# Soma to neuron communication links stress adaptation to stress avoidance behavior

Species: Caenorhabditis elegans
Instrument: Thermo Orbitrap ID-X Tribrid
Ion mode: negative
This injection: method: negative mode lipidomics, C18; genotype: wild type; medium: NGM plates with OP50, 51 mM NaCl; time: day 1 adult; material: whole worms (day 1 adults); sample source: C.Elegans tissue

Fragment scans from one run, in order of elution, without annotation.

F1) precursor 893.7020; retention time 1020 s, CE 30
#1 165.026 <55>
#2 168.044 <82>
#3 269.251 <48>
#4 773.470 <68>
#5 833.685 <100>

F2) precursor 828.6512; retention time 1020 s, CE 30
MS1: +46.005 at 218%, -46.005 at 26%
#1 115.569 <51>
#2 208.341 <43>
#3 281.251 <100>
#4 737.598 <77>
#5 768.631 <88>

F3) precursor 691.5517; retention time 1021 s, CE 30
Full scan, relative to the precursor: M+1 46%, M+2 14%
#1 99.963 <82>
#2 103.956 <78>
#3 117.065 <76>
#4 122.027 <78>
#5 123.039 <79>
#6 163.183 <88>
#7 221.920 <80>
#8 271.807 <100>
#9 277.985 <79>
#10 292.856 <83>
#11 302.924 <80>
#12 331.967 <80>
#13 370.331 <82>
#14 371.800 <78>
#15 426.180 <82>
#16 502.665 <81>
#17 533.713 <79>
#18 550.711 <89>
#19 563.063 <82>
#20 587.119 <77>
#21 638.296 <84>
#22 664.791 <95>

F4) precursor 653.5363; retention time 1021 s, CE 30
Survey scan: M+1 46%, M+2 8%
#1 74.512 <79>
#2 83.045 <95>
#3 141.401 <96>
#4 177.454 <89>
#5 189.444 <84>
#6 196.030 <100>
#7 338.610 <88>
#8 644.498 <91>

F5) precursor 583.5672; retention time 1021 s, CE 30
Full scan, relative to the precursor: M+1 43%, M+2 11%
#1 61.988 <100>
#2 122.850 <82>
#3 242.084 <85>
#4 323.230 <84>

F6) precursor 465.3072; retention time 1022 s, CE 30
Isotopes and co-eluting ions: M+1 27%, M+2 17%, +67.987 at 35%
#1 51.547 <11>
#2 59.014 <100>
#3 128.191 <10>
#4 128.477 <10>
#5 405.287 <27>
#6 434.805 <10>

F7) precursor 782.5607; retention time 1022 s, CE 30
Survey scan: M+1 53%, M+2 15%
#1 100.933 <100>
#2 128.956 <14>
#3 158.976 <80>
#4 307.265 <26>
#5 519.235 <14>

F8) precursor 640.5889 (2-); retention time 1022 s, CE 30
#1 336.328 <4>
#2 350.343 <3>
#3 364.359 <2>
#4 532.545 <5>
#5 548.543 <4>
#6 580.568 <100>
#7 581.572 <18>
#8 640.590 <2>

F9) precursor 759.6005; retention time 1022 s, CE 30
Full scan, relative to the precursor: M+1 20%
#1 268.239 <10>
#2 283.264 <10>
#3 289.151 <7>
#4 295.264 <20>
#5 296.270 <27>
#6 297.271 <11>
#7 307.265 <45>
#8 308.268 <100>
#9 309.271 <67>
#10 310.274 <21>
#11 467.331 <12>
#12 468.335 <8>
#13 754.442 <8>
#14 759.594 <44>

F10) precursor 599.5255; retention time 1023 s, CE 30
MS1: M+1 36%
#1 67.313 <98>
#2 94.784 <87>
#3 108.538 <100>
#4 133.880 <92>
#5 141.313 <88>
#6 241.036 <92>

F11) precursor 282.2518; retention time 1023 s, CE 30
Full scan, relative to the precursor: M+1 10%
#1 83.050 <7>
#2 101.927 <6>
#3 122.914 <6>
#4 202.794 <6>
#5 282.252 <100>

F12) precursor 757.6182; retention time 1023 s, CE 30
#1 281.249 <6>
#2 282.251 <2>
#3 295.264 <14>
#4 296.268 <11>
#5 307.264 <100>
#6 308.268 <84>
#7 309.271 <4>
#8 448.320 <3>
#9 449.324 <4>
#10 466.331 <6>
#11 467.334 <9>

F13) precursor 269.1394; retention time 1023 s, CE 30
#1 167.143 <100>

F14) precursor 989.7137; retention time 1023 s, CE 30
#1 134.055 <21>
#2 141.017 <100>
#3 285.996 <22>
#4 533.284 <19>
#5 544.983 <18>
#6 833.678 <52>

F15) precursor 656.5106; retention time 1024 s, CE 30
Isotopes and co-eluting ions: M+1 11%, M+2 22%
#1 105.949 <94>
#2 280.896 <100>

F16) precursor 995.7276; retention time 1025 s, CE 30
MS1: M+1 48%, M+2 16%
#1 130.021 <2>
#2 154.028 <5>
#3 166.158 <2>
#4 744.611 <2>
#5 995.727 <100>

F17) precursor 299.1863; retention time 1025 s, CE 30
#1 59.014 <94>
#2 73.030 <24>
#3 87.009 <55>
#4 189.192 <24>
#5 217.004 <72>
#6 299.190 <100>

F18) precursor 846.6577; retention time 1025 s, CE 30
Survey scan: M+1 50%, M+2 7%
#1 168.044 <9>
#2 281.214 <4>
#3 281.249 <100>
#4 281.286 <9>
#5 282.251 <6>
#6 295.264 <62>
#7 296.270 <9>
#8 494.358 <7>
#9 508.378 <14>
#10 549.536 <5>
#11 634.612 <5>
#12 764.611 <6>
#13 772.631 <75>
#14 773.636 <19>
#15 779.200 <6>
#16 786.669 <8>

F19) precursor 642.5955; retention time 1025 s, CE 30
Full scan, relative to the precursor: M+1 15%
#1 85.973 <63>
#2 113.900 <65>
#3 263.221 <72>
#4 363.191 <67>
#5 418.290 <64>
#6 583.574 <100>

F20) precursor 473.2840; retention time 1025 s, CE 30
#1 59.014 <32>
#2 66.937 <6>
#3 99.036 <6>
#4 326.967 <7>
#5 473.281 <100>

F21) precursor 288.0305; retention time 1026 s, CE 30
#1 59.014 <100>
#2 185.963 <4>
#3 203.973 <12>
#4 227.973 <15>
#5 228.981 <5>

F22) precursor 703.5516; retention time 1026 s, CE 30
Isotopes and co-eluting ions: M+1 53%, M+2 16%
#1 78.620 <71>
#2 83.934 <64>
#3 87.586 <66>
#4 100.934 <100>
#5 121.029 <100>

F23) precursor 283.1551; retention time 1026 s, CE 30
#1 201.025 <97>
#2 283.158 <100>

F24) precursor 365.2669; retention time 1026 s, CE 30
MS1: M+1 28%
#1 59.014 <21>
#2 92.923 <17>
#3 283.265 <100>
#4 365.270 <30>

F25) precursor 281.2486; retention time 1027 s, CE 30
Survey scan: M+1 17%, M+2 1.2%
#1 281.141 <1>
#2 281.182 <1>
#3 281.249 <100>
#4 281.312 <1>
#5 281.330 <1>

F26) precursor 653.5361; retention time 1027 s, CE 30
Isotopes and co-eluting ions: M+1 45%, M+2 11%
#1 96.911 <4>
#2 201.938 <4>
#3 223.206 <8>
#4 249.223 <5>
#5 250.229 <4>
#6 325.316 <4>
#7 350.342 <19>
#8 351.347 <17>
#9 367.343 <5>
#10 368.353 <3>
#11 369.339 <11>
#12 424.384 <5>
#13 563.559 <10>
#14 592.566 <12>
#15 593.571 <100>

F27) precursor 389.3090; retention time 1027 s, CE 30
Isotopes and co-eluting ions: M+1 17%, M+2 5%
#1 59.014 <100>
#2 87.009 <3>
#3 256.007 <2>
#4 281.088 <3>

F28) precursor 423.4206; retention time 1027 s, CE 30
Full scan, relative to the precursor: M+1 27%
#1 56.017 <2>
#2 61.988 <2>
#3 185.923 <2>
#4 288.973 <2>
#5 394.287 <2>
#6 423.422 <100>

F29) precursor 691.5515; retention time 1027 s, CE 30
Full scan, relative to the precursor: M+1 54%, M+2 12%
#1 88.241 <92>
#2 99.954 <90>
#3 130.276 <90>
#4 190.717 <86>
#5 232.315 <100>
#6 440.091 <96>

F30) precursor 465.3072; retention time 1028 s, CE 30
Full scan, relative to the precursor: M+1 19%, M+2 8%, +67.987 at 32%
#1 59.014 <100>
#2 120.964 <10>
#3 153.017 <10>
#4 257.280 <11>
#5 389.772 <11>
#6 405.288 <18>
#7 425.497 <11>
